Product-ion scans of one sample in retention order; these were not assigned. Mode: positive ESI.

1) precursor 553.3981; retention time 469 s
Ion m/z	Abundance (%)
313.182	100
550.633	84
551.635	73
288.199	53
286.179	33
289.201	31
298.354	29
269.177	24
270.186	20
290.202	20
314.192	18
184.079	16
284.194	15
198.140	14
198.077	13
472.256	13
173.101	12
509.345	11
201.094	11
250.883	11
551.803	11
147.004	10

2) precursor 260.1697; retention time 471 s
Ion m/z	Abundance (%)
260.169	100
175.064	54
188.074	15
147.069	9
159.070	7
176.070	6
186.060	6
189.080	3
258.152	3
146.061	3
184.080	2
174.055	2
162.059	2
160.074	2
172.081	1

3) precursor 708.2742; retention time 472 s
Ion m/z	Abundance (%)
667.240	100
668.239	36
669.231	31
260.164	25
685.243	21
670.239	16
652.208	11
610.352	11
596.340	9
294.007	9
279.103	8
533.213	8
172.114	8
413.108	8
417.121	8
483.026	8
433.101	8
651.198	8
274.188	7
288.200	7
331.017	7
186.048	7

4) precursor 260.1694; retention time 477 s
Ion m/z	Abundance (%)
260.167	100
175.064	48
188.071	14
146.061	12
147.069	9
186.057	8
176.069	7
258.155	5
189.079	4
159.069	3
148.072	3
200.077	2
172.076	2
162.054	2
160.072	1
133.052	1
143.097	1
202.087	1
204.106	1
116.050	1
201.076	1
120.052	1

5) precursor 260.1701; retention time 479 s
Ion m/z	Abundance (%)
260.167	100
175.065	52
146.062	11
147.069	9
186.055	8
159.066	8
176.070	8
188.069	5
258.152	4
162.056	3
202.089	3
187.066	2
189.078	2
172.083	2
190.077	2
200.078	2
158.059	2
104.052	1
246.011	1
130.072	1

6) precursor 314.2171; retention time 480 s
Ion m/z	Abundance (%)
314.214	100
175.064	30
188.071	18
146.061	10
186.063	10
174.055	10
312.207	6
147.070	6
230.119	5
312.360	5
213.076	4
228.102	4
159.061	4
162.058	4
234.081	3
190.073	3
199.060	3
200.073	3
184.901	3
133.055	3
231.126	3
212.077	3

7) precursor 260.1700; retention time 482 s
Ion m/z	Abundance (%)
175.064	100
147.070	20
186.059	16
146.062	13
188.072	12
176.069	11
159.069	9
258.149	7
174.057	6
162.056	6
160.071	6
189.077	4
133.047	3
172.078	3
118.068	3
177.081	2
120.073	2

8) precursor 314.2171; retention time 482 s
Ion m/z	Abundance (%)
175.063	100
188.071	83
146.060	50
312.203	42
147.069	36
226.089	29
200.079	28
187.057	27
174.058	22
203.086	21
132.056	21
306.774	20
169.082	19
158.062	18
176.061	18
159.068	16
184.080	16
213.108	15
216.105	15
244.163	14
312.370	14
160.079	14

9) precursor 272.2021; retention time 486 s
Ion m/z	Abundance (%)
184.073	100
172.076	79
159.069	70
270.185	58
185.081	56
186.059	40
146.056	37
157.069	22
176.064	20
201.074	20
158.053	18
216.095	16
173.083	16
133.076	15
168.088	15
184.918	14
200.072	13
214.123	13
160.071	13

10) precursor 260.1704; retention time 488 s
Ion m/z	Abundance (%)
175.064	100
188.073	32
176.069	24
146.063	19
186.061	16
159.068	15
147.070	15
189.080	13
174.059	8
162.055	7
258.148	6
172.076	5
202.088	5
104.054	5
130.069	5
158.061	3
144.047	3
187.070	3
190.082	3
242.146	3
133.055	3
192.059	2

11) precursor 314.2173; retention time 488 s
Ion m/z	Abundance (%)
314.213	100
175.064	40
188.071	21
174.055	13
146.062	10
186.056	10
202.086	9
296.195	8
159.068	8
176.067	8
184.082	8
227.102	7
312.195	7
258.142	5
189.085	5
199.101	5
201.082	5
134.056	5
162.054	5
213.248	5
214.087	4
312.363	4

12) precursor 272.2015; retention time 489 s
Ion m/z	Abundance (%)
272.203	100
270.184	32
175.065	26
159.073	25
184.074	23
172.079	10
198.084	9
147.071	8
214.085	8
173.071	7
185.076	7
187.104	6
141.053	6
199.065	6
189.080	6
211.094	5
230.128	5

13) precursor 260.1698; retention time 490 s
Ion m/z	Abundance (%)
175.063	100
147.066	29
146.061	21
188.071	19
186.059	17
159.067	15
176.069	15
189.075	13
258.151	9
130.066	4
187.058	4
160.069	3
158.056	3
190.080	3
200.068	3
133.051	2
162.056	2
118.070	2
174.057	2
173.075	2
177.072	2

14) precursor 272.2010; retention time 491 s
Ion m/z	Abundance (%)
272.201	100
270.182	50
172.074	29
175.062	26
159.071	20
186.057	19
184.075	18
185.078	13
201.075	8
130.064	7
129.056	7
198.085	7
168.088	6
202.088	6
187.100	6
246.859	6
255.099	5
199.082	5
188.073	5
146.054	4
160.076	4
189.071	4

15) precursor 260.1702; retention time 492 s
Ion m/z	Abundance (%)
175.063	100
147.067	29
188.071	21
146.060	19
176.068	17
159.065	14
186.058	11
172.080	8
162.057	8
258.146	7
189.075	7
158.063	6
148.071	5
202.083	4
187.065	3
160.074	3
199.089	2
216.105	2
120.079	2
154.064	2

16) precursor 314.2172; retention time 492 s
Ion m/z	Abundance (%)
175.060	100
188.070	67
146.057	40
312.193	40
186.053	35
187.056	23
174.053	19
176.069	17
160.035	17
202.065	15
143.073	14
169.090	13
147.065	13
162.053	12
226.117	12
254.122	11
231.134	11
200.076	11
173.091	10
172.079	10
258.223	9
312.358	9

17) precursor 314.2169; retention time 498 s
Ion m/z	Abundance (%)
175.061	100
188.071	79
146.062	63
200.069	30
186.053	29
130.071	26
160.071	24
189.071	23
176.069	20
133.054	20
174.057	20
172.069	18
257.915	17
154.067	14
110.105	14
278.061	14
148.063	14
182.060	13
147.070	13
268.170	11
214.085	11
159.069	10

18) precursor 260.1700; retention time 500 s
Ion m/z	Abundance (%)
175.063	100
147.069	27
188.071	25
146.061	21
186.054	14
189.077	9
159.067	8
176.069	7
258.147	5
162.055	5
172.080	5
160.076	4
174.052	3
133.053	3
104.052	3
158.062	3
190.069	2
177.064	2
173.083	2
156.081	2

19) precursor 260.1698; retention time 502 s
Ion m/z	Abundance (%)
260.167	100
175.064	67
188.070	15
147.069	14
186.053	13
146.062	7
258.151	6
176.071	6
159.069	5
200.108	3
162.062	2
187.063	2
172.076	2
148.078	2
130.065	2
202.089	2
189.082	1
133.059	1
160.075	1

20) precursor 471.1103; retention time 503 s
Ion m/z	Abundance (%)
172.115	100
288.036	12
116.048	9
416.208	7
469.426	7
128.146	7
117.061	7
352.112	6
284.015	6
286.054	6
296.031	5

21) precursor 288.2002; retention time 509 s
Ion m/z	Abundance (%)
288.197	100
186.056	50
286.184	36
175.066	29
188.073	18
184.080	10
176.069	8
201.076	7
159.071	7
233.234	7
130.067	6
160.073	6
233.945	6
172.071	5
147.071	5
151.121	5
173.084	5
198.096	5
253.748	5
158.063	5
230.168	5
146.063	5

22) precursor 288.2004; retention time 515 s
Ion m/z	Abundance (%)
288.197	100
286.180	38
186.054	31
175.063	29
159.067	25
187.055	10
162.053	10
172.079	9
212.114	8
174.049	6
147.068	6
189.090	6
210.076	6
183.072	6
146.058	5
198.094	5
200.101	5
266.889	5
176.068	5
188.066	5
201.075	5
228.102	4

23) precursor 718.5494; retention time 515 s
Ion m/z	Abundance (%)
577.519	100
578.523	23
579.521	17
313.277	17
575.497	16
265.256	15
95.101	10
339.288	10
576.501	9
311.256	8
221.223	8
282.286	8
321.242	7
280.256	7
161.130	7
247.236	7
307.176	7
240.244	7
309.288	7
97.098	6
239.248	6
113.136	6

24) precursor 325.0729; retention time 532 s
Ion m/z	Abundance (%)
190.035	100
172.044	43
191.036	34
146.031	29
118.035	20
100.021	19
280.896	17
147.042	15
178.032	15
228.940	14
266.888	14
225.022	14
95.068	14
257.988	14
233.914	13
258.141	13
114.039	12
163.020	12
213.871	12
251.123	12
128.051	11
82.066	11

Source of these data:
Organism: Pseudomonas aeruginosa
Mass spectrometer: microTOF LC
Extract: ethyl acetate/methanol
Strain: PA14
Genotype: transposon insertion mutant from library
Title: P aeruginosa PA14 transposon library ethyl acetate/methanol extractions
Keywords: proteomics
